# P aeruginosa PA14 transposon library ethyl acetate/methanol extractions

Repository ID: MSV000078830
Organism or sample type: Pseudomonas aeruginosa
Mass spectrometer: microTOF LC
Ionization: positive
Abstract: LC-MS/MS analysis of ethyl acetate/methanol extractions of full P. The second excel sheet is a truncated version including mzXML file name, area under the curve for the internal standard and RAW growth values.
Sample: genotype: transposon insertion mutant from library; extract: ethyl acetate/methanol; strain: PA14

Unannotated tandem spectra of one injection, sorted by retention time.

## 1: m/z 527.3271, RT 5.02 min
m/z:
71.048 98.977 211.130 287.112 357.191 358.197 374.230 381.262 382.262 527.320
INTENSITY:
7.6 6.0 56.1 7.0 74.4 15.3 6.2 50.5 37.8 100.0

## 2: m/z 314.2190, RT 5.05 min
m/z:
146.061 159.071 172.077 174.058 175.064 176.069 186.086 188.072 198.092 312.231
INTENSITY:
23.8 80.0 37.6 15.3 100.0 15.4 19.9 61.4 15.2 65.4

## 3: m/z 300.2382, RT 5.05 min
m/z:
159.070 160.070 168.084 172.076 173.084 184.077 185.084 186.090 198.095 298.219
INTENSITY:
38.9 5.3 7.9 30.3 4.3 29.7 18.1 6.3 4.0 100.0

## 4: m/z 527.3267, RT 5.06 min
m/z:
185.068 211.128 212.135 357.187 358.196 373.134 381.265 382.262 409.176 527.320
INTENSITY:
7.3 34.3 9.6 62.3 8.8 7.3 42.8 23.1 5.5 100.0

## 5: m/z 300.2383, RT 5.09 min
m/z:
159.069 160.074 168.083 172.077 173.083 184.077 185.084 186.091 199.097 298.219
INTENSITY:
28.9 2.3 3.4 15.1 2.9 26.5 21.0 7.5 2.7 100.0

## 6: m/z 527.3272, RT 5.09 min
m/z:
211.132 258.150 317.130 329.147 357.190 358.186 381.263 382.266 397.236 525.290
INTENSITY:
48.8 11.2 9.5 10.9 88.1 18.3 100.0 50.0 9.5 9.8

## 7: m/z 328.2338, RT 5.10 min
m/z:
159.065 172.078 173.083 175.060 184.080 186.089 196.074 282.220 310.209 326.251
INTENSITY:
28.4 47.3 15.8 15.5 10.1 18.6 12.4 10.1 13.8 100.0

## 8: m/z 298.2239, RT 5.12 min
m/z:
159.070 160.074 168.081 172.077 173.084 184.078 185.083 186.091 198.092 199.097
INTENSITY:
72.1 5.0 9.5 37.2 8.7 100.0 51.0 19.3 12.6 5.1

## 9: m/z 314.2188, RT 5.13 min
m/z:
159.070 162.055 172.077 174.051 175.063 186.087 188.074 198.092 298.220 312.199
INTENSITY:
59.9 28.6 35.2 23.1 100.0 32.2 42.7 27.6 20.7 21.5

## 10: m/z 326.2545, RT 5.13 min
m/z:
159.069 160.076 172.077 183.069 184.075 185.082 190.032 198.093 199.103 324.234
INTENSITY:
27.8 16.3 98.7 12.2 30.7 12.2 13.6 29.4 14.9 100.0

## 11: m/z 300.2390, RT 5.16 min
m/z:
159.069 160.073 172.078 173.083 184.078 185.083 186.092 198.094 298.220 300.235
INTENSITY:
34.8 3.8 18.3 4.7 12.8 9.6 3.5 3.2 29.0 100.0

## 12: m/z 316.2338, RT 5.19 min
m/z:
146.063 159.071 162.056 172.077 173.079 175.063 186.091 188.072 314.213 316.230
INTENSITY:
3.4 24.7 5.4 5.9 3.8 11.2 9.4 6.2 20.0 100.0

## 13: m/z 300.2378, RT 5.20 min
m/z:
159.066 168.083 172.075 175.062 184.079 185.082 186.056 296.815 298.219 300.234
INTENSITY:
20.4 5.6 11.9 7.9 29.4 6.8 9.4 4.1 29.3 100.0

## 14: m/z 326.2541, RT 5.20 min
m/z:
159.068 160.074 168.085 172.076 173.080 184.079 185.081 198.090 199.099 324.234
INTENSITY:
44.0 10.2 11.8 99.5 24.1 16.1 16.3 36.6 27.5 100.0

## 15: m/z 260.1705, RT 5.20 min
m/z:
146.058 147.070 175.064 176.067 177.066 186.057 189.174 202.090 244.132 258.150
INTENSITY:
21.8 25.8 100.0 7.0 4.1 4.5 4.1 3.6 3.4 6.3

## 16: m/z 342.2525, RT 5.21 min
m/z:
159.069 172.075 185.007 186.086 196.074 197.086 224.107 225.118 238.127 340.231
INTENSITY:
100.0 84.8 23.0 60.2 22.0 21.5 23.0 29.3 25.7 81.6

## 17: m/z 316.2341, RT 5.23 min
m/z:
159.069 160.070 162.055 172.075 175.060 176.072 186.092 188.070 298.215 314.212
INTENSITY:
100.0 10.5 24.5 21.3 24.2 10.0 19.6 20.4 10.7 42.6

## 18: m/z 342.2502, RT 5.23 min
m/z:
158.056 159.070 160.074 162.055 172.073 184.079 199.095 230.117 324.232 340.224
INTENSITY:
39.4 100.0 32.7 34.1 61.1 42.9 47.8 30.1 31.0 96.5

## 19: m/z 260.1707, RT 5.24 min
m/z:
118.053 146.066 147.069 162.056 175.064 176.060 186.062 188.068 189.086 232.133
INTENSITY:
11.8 20.3 12.2 9.7 100.0 21.5 33.3 25.3 19.0 9.7

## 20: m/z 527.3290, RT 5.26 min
m/z:
135.117 169.050 187.058 188.065 211.131 269.108 357.188 358.200 381.260 382.259
INTENSITY:
6.5 6.7 25.1 8.1 100.0 5.7 96.7 6.5 97.2 28.6

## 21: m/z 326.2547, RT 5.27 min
m/z:
159.067 160.075 172.076 173.081 183.071 184.078 185.084 198.094 199.094 324.232
INTENSITY:
41.1 14.1 59.0 12.7 11.9 39.9 22.8 62.1 23.1 100.0

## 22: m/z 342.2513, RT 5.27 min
m/z:
158.057 159.068 160.072 162.056 172.073 173.081 186.091 188.070 198.092 340.231
INTENSITY:
42.3 100.0 39.3 30.8 90.5 39.8 32.8 62.7 31.3 80.6

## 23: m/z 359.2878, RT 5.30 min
m/z:
83.085 93.074 95.087 97.065 107.088 111.119 135.118 153.129 171.136 181.162
INTENSITY:
12.2 22.8 28.1 19.5 10.8 28.5 44.6 100.0 22.3 10.3

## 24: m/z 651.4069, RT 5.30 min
m/z:
83.050 85.031 101.062 111.119 135.118 153.128 171.139 189.145 212.161 376.033
INTENSITY:
10.0 24.2 9.7 8.8 25.1 100.0 92.9 9.1 10.3 10.3

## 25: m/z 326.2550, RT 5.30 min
m/z:
159.069 160.075 172.077 173.082 183.067 184.078 185.081 198.091 324.234 326.250
INTENSITY:
15.6 8.9 43.3 10.2 6.7 14.9 6.7 17.6 72.8 100.0

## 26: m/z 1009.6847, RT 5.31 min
m/z:
135.118 153.129 154.131 171.140 172.144 189.150 275.114 293.125 341.269 359.282
INTENSITY:
8.4 55.6 4.9 100.0 8.5 34.1 7.5 13.0 9.8 16.3

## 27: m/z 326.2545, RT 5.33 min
m/z:
159.070 172.077 173.082 184.077 185.081 186.015 186.089 198.091 200.111 324.235
INTENSITY:
70.8 100.0 32.1 31.2 9.4 7.4 11.4 37.1 14.5 82.6

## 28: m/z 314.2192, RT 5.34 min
m/z:
146.058 170.094 174.056 175.063 186.055 188.071 227.103 245.110 312.196 314.218
INTENSITY:
26.0 27.6 25.5 90.0 25.1 73.3 16.7 20.3 35.2 100.0

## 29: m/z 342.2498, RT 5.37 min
m/z:
159.070 160.075 162.052 172.077 173.079 175.065 186.091 188.072 200.107 324.228
INTENSITY:
100.0 38.9 23.2 56.1 39.4 38.4 30.5 25.1 26.6 28.6

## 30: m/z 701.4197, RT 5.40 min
m/z:
211.131 315.110 333.118 409.296 410.302 503.253 531.288 532.272 555.347 701.412
INTENSITY:
10.8 26.6 11.1 45.8 10.0 10.1 8.4 8.3 16.0 100.0

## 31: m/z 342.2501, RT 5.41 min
m/z:
130.069 159.069 172.074 175.067 188.073 200.111 212.106 242.155 283.185 324.227
INTENSITY:
16.2 100.0 49.6 23.0 73.4 35.6 21.2 17.6 16.7 60.8

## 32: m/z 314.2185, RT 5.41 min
m/z:
146.062 147.065 159.070 174.054 175.066 188.071 198.087 216.097 312.224 314.215
INTENSITY:
8.8 14.9 15.2 18.8 23.5 29.2 20.4 13.6 8.6 100.0

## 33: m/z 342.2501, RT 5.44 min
m/z:
159.070 160.075 162.054 172.082 186.095 198.090 272.161 324.230 340.222 342.245
INTENSITY:
33.4 8.9 8.9 19.9 6.8 6.8 6.1 9.6 6.7 100.0

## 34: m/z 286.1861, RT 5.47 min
m/z:
146.058 147.068 158.057 159.071 174.055 175.063 176.076 186.056 200.068 202.082
INTENSITY:
17.7 20.5 16.9 10.9 23.5 98.0 10.5 100.0 12.6 15.4

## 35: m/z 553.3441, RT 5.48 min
m/z:
198.967 211.130 212.129 239.158 297.244 357.187 358.193 407.278 408.271 409.293
INTENSITY:
12.9 46.0 22.6 26.5 12.9 87.8 12.5 100.0 27.2 30.7

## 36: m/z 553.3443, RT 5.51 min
m/z:
181.161 187.061 211.133 339.175 357.188 358.198 385.209 407.280 408.280 409.290
INTENSITY:
11.9 21.4 100.0 11.2 68.8 19.3 12.9 82.1 30.2 23.1

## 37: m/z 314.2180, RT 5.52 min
m/z:
90.033 146.058 170.055 175.060 186.057 188.074 202.103 215.095 269.203 283.173
INTENSITY:
15.0 29.0 15.0 22.5 100.0 35.5 17.0 24.0 15.5 14.5

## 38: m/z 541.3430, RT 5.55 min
m/z:
211.133 258.150 275.102 284.279 357.189 358.194 371.194 395.278 397.287 541.345
INTENSITY:
38.2 17.5 11.6 11.6 41.1 14.6 21.8 42.2 11.6 100.0

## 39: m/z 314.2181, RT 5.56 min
m/z:
146.057 147.061 159.066 175.064 186.055 188.073 200.065 244.137 286.163 314.217
INTENSITY:
9.8 9.2 9.8 19.1 33.0 15.9 12.1 9.0 11.8 100.0

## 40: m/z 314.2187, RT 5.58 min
m/z:
120.042 147.072 159.069 174.055 175.063 186.057 188.069 189.078 296.333 312.202
INTENSITY:
27.7 49.6 27.7 39.5 100.0 38.7 42.9 43.7 27.7 37.8

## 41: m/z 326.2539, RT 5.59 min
m/z:
71.016 102.967 159.072 168.083 172.073 184.079 185.074 208.050 227.109 289.136
INTENSITY:
29.0 27.0 48.0 41.0 77.0 100.0 51.0 32.0 43.0 29.0

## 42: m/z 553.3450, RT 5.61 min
m/z:
163.154 169.055 197.129 211.133 212.141 357.191 407.279 408.277 409.290 553.338
INTENSITY:
9.2 8.5 9.5 68.8 10.1 100.0 97.5 19.6 22.6 98.8

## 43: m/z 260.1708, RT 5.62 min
m/z:
102.044 147.068 158.073 159.069 175.063 176.076 186.049 188.071 202.090 258.155
INTENSITY:
9.2 13.8 5.9 6.6 100.0 9.7 8.9 30.4 7.7 13.0

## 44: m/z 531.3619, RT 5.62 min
m/z:
135.120 137.131 153.129 154.131 155.147 161.135 163.154 171.138 179.143 181.161
INTENSITY:
24.0 19.7 100.0 11.5 11.5 59.4 18.2 49.9 58.4 21.9

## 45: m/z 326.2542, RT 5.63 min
m/z:
112.991 159.070 168.083 172.075 173.084 184.077 185.086 198.087 199.102 326.250
INTENSITY:
14.4 14.4 17.3 14.4 14.8 12.3 30.4 14.8 11.5 100.0

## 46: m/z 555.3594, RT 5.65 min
m/z:
211.136 237.148 313.103 357.189 383.203 407.273 409.295 410.285 553.351 555.354
INTENSITY:
42.4 16.2 14.1 61.2 29.1 33.2 44.4 13.8 17.7 100.0

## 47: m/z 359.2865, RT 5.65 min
m/z:
83.091 87.082 93.070 107.089 119.087 135.119 136.119 153.130 154.126 171.140
INTENSITY:
14.8 8.8 9.3 18.4 9.0 70.7 8.5 100.0 9.6 19.5

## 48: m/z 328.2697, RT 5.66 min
m/z:
158.073 159.070 172.072 173.083 184.072 187.074 190.043 199.066 271.130 326.247
INTENSITY:
9.4 14.1 37.9 8.7 38.2 12.1 8.1 10.7 7.7 100.0

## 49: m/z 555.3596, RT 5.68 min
m/z:
169.048 211.132 239.164 240.161 313.092 357.192 408.268 409.293 410.305 555.353
INTENSITY:
7.8 29.3 9.9 7.2 10.9 32.4 6.4 63.8 11.0 100.0

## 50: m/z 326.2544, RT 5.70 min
m/z:
137.006 146.026 159.065 172.084 184.076 185.088 186.088 190.034 198.087 291.144
INTENSITY:
22.9 30.0 100.0 21.4 70.0 56.5 30.7 32.1 21.4 33.6

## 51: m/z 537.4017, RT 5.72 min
m/z:
107.088 136.119 153.130 154.124 163.150 164.150 171.137 172.141 181.158 199.172
INTENSITY:
37.8 31.1 100.0 29.7 64.2 45.3 38.5 59.4 93.9 75.6

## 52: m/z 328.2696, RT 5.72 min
m/z:
146.035 159.075 168.083 172.076 173.078 175.054 184.076 185.083 198.093 326.247
INTENSITY:
5.8 7.5 6.7 9.4 24.8 6.0 18.3 18.5 9.9 100.0

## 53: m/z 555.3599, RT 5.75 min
m/z:
211.131 239.165 313.103 357.193 385.226 386.230 409.291 410.295 411.197 437.213
INTENSITY:
44.2 29.3 9.9 40.1 15.3 6.1 100.0 7.6 9.8 6.6

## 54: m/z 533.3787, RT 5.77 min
m/z:
69.074 135.117 153.128 154.129 163.150 164.153 171.137 181.159 182.163 199.171
INTENSITY:
12.5 32.0 100.0 14.7 49.3 16.6 79.2 74.9 14.2 59.7

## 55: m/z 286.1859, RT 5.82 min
m/z:
146.061 147.072 172.079 175.064 186.055 187.064 189.076 200.076 202.087 286.182
INTENSITY:
16.6 17.2 11.8 60.7 55.9 11.6 13.1 18.0 14.3 100.0

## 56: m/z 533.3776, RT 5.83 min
m/z:
107.089 125.102 135.118 153.129 154.136 163.151 171.139 181.159 182.165 199.171
INTENSITY:
9.2 9.8 46.1 100.0 12.0 60.6 69.5 95.0 15.8 24.3

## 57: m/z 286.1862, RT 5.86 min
m/z:
146.060 159.075 175.065 176.073 186.056 187.059 188.070 200.072 202.082 286.182
INTENSITY:
15.8 9.0 37.2 25.6 60.8 9.2 50.4 10.5 10.3 100.0

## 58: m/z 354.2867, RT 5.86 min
m/z:
160.075 171.005 172.078 185.085 186.088 195.147 198.078 214.152 312.241 352.265
INTENSITY:
32.6 19.6 100.0 16.7 17.4 20.3 16.7 20.3 19.6 18.1

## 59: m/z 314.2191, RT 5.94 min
m/z:
154.068 170.064 175.068 183.070 188.069 199.066 202.117 214.096 266.199 314.215
INTENSITY:
10.9 10.9 17.4 9.9 16.8 10.6 9.3 9.3 10.9 100.0

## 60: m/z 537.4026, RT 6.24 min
m/z:
198.096 249.097 258.150 369.209
INTENSITY:
34.3 34.3 49.3 100.0

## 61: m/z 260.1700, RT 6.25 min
m/z:
129.060 146.058 147.067 159.060 175.064 176.067 188.071 189.078 244.102 258.147
INTENSITY:
10.8 20.3 11.5 7.7 100.0 7.3 34.3 10.5 7.3 8.4

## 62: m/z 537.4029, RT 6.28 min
m/z:
319.150
INTENSITY:
100.0

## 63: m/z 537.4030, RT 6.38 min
m/z:
156.953 163.024 322.117 354.247 383.785 496.290 534.557
INTENSITY:
85.7 97.1 68.6 71.4 100.0 91.4 54.3

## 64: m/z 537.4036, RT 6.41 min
m/z:
91.003 121.106 144.039 178.094 181.161 247.249 258.150 265.249 286.174 453.262
INTENSITY:
58.7 100.0 58.7 60.9 73.9 58.7 73.9 71.8 91.3 60.9

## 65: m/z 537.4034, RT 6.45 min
m/z:
111.123 114.065 115.074 165.163 199.075 265.252 336.984 463.209 497.310 537.396
INTENSITY:
4.4 3.9 3.9 3.4 4.1 3.9 3.4 4.1 3.7 100.0

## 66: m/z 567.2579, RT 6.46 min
m/z:
184.072 210.179 265.255 268.159 294.063 295.067 305.287 328.312 369.401 567.256
INTENSITY:
11.8 8.7 29.5 8.7 100.0 19.4 8.4 11.6 9.2 17.1

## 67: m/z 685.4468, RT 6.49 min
m/z:
199.139 314.216 339.305 406.320 496.277 537.435 609.370 685.439
INTENSITY:
8.7 10.5 12.7 11.1 10.5 7.1 7.1 100.0

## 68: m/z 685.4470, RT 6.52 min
m/z:
173.095 181.033 511.110 537.191 539.195 553.333 608.386
INTENSITY:
55.0 67.5 100.0 32.5 57.5 55.0 60.0

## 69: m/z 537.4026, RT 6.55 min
m/z:
326.225 369.211
INTENSITY:
52.6 100.0

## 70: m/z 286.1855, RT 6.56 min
m/z:
162.057 174.063 175.062 184.081 186.055 187.060 188.075 189.073 202.088 286.182
INTENSITY:
12.9 13.1 93.7 18.4 80.6 23.1 15.7 19.7 26.2 100.0

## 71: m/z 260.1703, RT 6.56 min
m/z:
118.067 131.074 146.058 147.067 158.057 175.066 176.063 186.058 188.071
INTENSITY:
15.0 18.8 13.8 100.0 18.8 75.6 27.5 16.9 13.1

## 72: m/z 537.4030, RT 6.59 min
m/z:
149.094 197.093 241.164 258.029 261.171 270.180 286.175 331.218 502.673 537.396
INTENSITY:
6.1 7.5 9.9 7.2 5.5 11.9 11.0 7.2 6.7 100.0

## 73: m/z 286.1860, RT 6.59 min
m/z:
146.072 147.066 174.056 175.066 176.070 186.054 187.070 188.071 284.294 286.183
INTENSITY:
11.1 16.2 10.4 55.0 15.7 47.9 10.2 47.0 17.2 100.0

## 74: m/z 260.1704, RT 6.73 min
m/z:
146.058 147.069 173.078 174.047 175.065 176.064 186.057 188.071 189.069 200.075
INTENSITY:
64.6 10.4 16.2 19.2 100.0 40.4 44.2 21.5 23.9 12.3

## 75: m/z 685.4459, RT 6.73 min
m/z:
266.231 269.214 309.163 330.197 383.173 608.380
INTENSITY:
45.1 100.0 53.0 43.2 58.8 54.9

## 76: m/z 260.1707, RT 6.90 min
m/z:
146.058 147.064 159.072 175.064 176.070 188.069 189.069 258.143 258.274 260.167
INTENSITY:
12.1 13.2 4.5 46.0 3.9 10.5 4.0 6.2 3.2 100.0

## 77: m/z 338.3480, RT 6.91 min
m/z:
100.077 144.147 149.132 172.174 198.195 251.153 256.071 256.265 257.268 338.345
INTENSITY:
11.0 8.6 10.6 8.9 7.9 6.8 5.1 100.0 16.8 16.4

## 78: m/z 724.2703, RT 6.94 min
m/z:
399.085 415.113 667.209 669.205 683.237 684.238 685.234 685.439 686.224 721.360
INTENSITY:
7.6 6.8 13.0 8.5 100.0 22.7 47.1 6.8 10.1 11.5

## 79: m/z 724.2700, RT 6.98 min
m/z:
359.046 399.083 415.118 667.203 683.234 684.242 685.240 686.231 721.357 722.353
INTENSITY:
9.9 11.2 9.9 14.8 100.0 39.3 38.4 12.6 8.0 9.4

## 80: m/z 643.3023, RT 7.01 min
m/z:
217.153 250.184 253.143 256.234 280.118 286.184 288.187 365.186 374.304 643.295
INTENSITY:
5.4 5.4 7.3 6.1 7.1 5.0 14.2 5.4 7.7 100.0

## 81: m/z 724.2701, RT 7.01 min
m/z:
241.202 333.036 359.040 627.159 667.192 668.208 683.230 684.229 685.232 686.229
INTENSITY:
4.6 6.1 4.5 4.8 14.6 5.5 100.0 35.6 32.6 6.8

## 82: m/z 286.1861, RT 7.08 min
m/z:
146.066 162.065 174.057 175.064 176.067 184.081 186.057 188.070 214.089 240.234
INTENSITY:
9.9 9.7 13.9 38.6 10.4 10.1 100.0 21.5 9.9 10.5

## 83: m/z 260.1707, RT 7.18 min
m/z:
147.068 148.068 159.068 175.065 176.070 186.058 188.074 189.078 202.090 258.148
INTENSITY:
36.8 12.2 8.7 100.0 10.7 20.9 22.6 12.7 15.4 11.4

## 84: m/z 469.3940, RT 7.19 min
m/z:
116.054 167.151 172.120 200.859 228.034 283.227 287.750 296.201 298.983 368.347
INTENSITY:
48.2 46.3 70.4 53.7 55.6 40.7 53.7 53.7 37.0 100.0

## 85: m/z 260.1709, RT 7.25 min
m/z:
129.053 146.059 147.069 159.068 175.065 176.066 186.055 187.051 188.071 200.095
INTENSITY:
6.2 10.2 26.3 6.6 100.0 14.6 11.4 9.7 35.7 5.2

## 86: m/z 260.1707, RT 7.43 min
m/z:
129.060 146.058 147.072 159.061 175.064 176.070 177.067 188.073 258.144 260.167
INTENSITY:
6.1 9.9 14.6 6.1 44.3 9.4 6.7 18.9 13.7 100.0

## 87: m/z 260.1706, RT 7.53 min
m/z:
120.049 147.069 157.049 162.054 175.064 186.054 187.058 188.068 202.089 258.145
INTENSITY:
11.9 17.2 10.2 9.8 100.0 25.3 11.6 19.3 14.0 20.7

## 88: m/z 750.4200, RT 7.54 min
m/z:
331.142 631.430 653.310 693.350 695.336 709.378 710.388 711.378 712.384 729.210
INTENSITY:
5.9 7.2 10.8 10.0 8.7 100.0 21.7 54.2 18.6 7.8

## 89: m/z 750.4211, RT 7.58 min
m/z:
387.205 528.206 617.501 653.316 693.344 695.349 709.378 710.380 711.376 712.372
INTENSITY:
3.1 3.1 3.1 4.1 20.4 2.9 100.0 41.1 39.0 20.0

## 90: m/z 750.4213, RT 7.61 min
m/z:
598.687 667.237 668.261 693.341 694.342 708.249 709.374 710.373 711.371 712.367
INTENSITY:
4.7 6.2 7.9 8.9 5.2 4.4 100.0 37.9 55.4 19.5

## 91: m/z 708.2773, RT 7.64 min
m/z:
317.038 383.078 415.107 417.123 435.121 651.197 667.232 668.234 669.232 670.230
INTENSITY:
7.0 6.1 5.4 6.2 5.5 12.9 100.0 32.2 30.2 15.5

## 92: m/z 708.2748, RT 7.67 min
m/z:
299.034 315.066 317.036 383.080 433.114 651.204 667.235 668.235 669.230 705.460
INTENSITY:
16.5 9.6 13.0 9.9 17.3 29.9 100.0 49.1 55.4 8.2

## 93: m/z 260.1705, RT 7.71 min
m/z:
132.082 146.063 147.064 175.062 188.073 189.077 202.098 246.197 247.208 258.147
INTENSITY:
11.1 12.9 28.9 100.0 35.3 12.5 11.4 9.3 9.6 18.2

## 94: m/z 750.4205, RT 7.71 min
m/z:
209.135 251.092 653.322 693.351 694.343 695.355 709.377 710.388 711.377 712.382
INTENSITY:
3.8 4.5 6.9 6.3 3.7 8.3 100.0 32.8 42.8 11.1

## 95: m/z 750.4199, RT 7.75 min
m/z:
447.149 616.475 671.322 693.351 694.359 695.341 709.382 710.386 711.378 712.386
INTENSITY:
5.7 8.8 6.8 22.1 10.2 13.7 100.0 36.4 26.0 14.3

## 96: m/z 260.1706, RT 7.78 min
m/z:
118.061 146.057 147.070 159.069 174.996 175.065 176.068 186.057 188.079 260.168
INTENSITY:
5.5 9.4 13.0 4.7 5.5 44.6 19.8 16.3 6.5 100.0

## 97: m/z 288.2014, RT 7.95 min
m/z:
146.060 147.067 159.068 175.064 176.071 184.072 186.056 188.074 286.179 288.199
INTENSITY:
11.6 8.3 8.8 69.7 8.3 9.7 17.7 20.6 42.4 100.0

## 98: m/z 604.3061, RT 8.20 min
m/z:
181.045 281.167 340.233 416.234 465.146 477.154 563.275 564.278 565.272 566.275
INTENSITY:
12.9 32.9 12.9 11.5 15.9 11.5 100.0 37.3 59.0 12.9

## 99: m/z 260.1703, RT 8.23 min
m/z:
119.081 133.073 146.060 147.066 172.078 175.063 186.054 188.067 258.147 260.167
INTENSITY:
4.6 5.1 14.2 12.1 5.8 49.9 21.3 9.0 8.4 100.0

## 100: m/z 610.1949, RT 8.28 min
m/z:
221.084 225.042 239.096 266.997 285.010 299.057 355.070 356.069 357.072 400.986
INTENSITY:
36.7 18.8 31.0 22.7 25.0 38.5 100.0 48.7 18.0 17.7
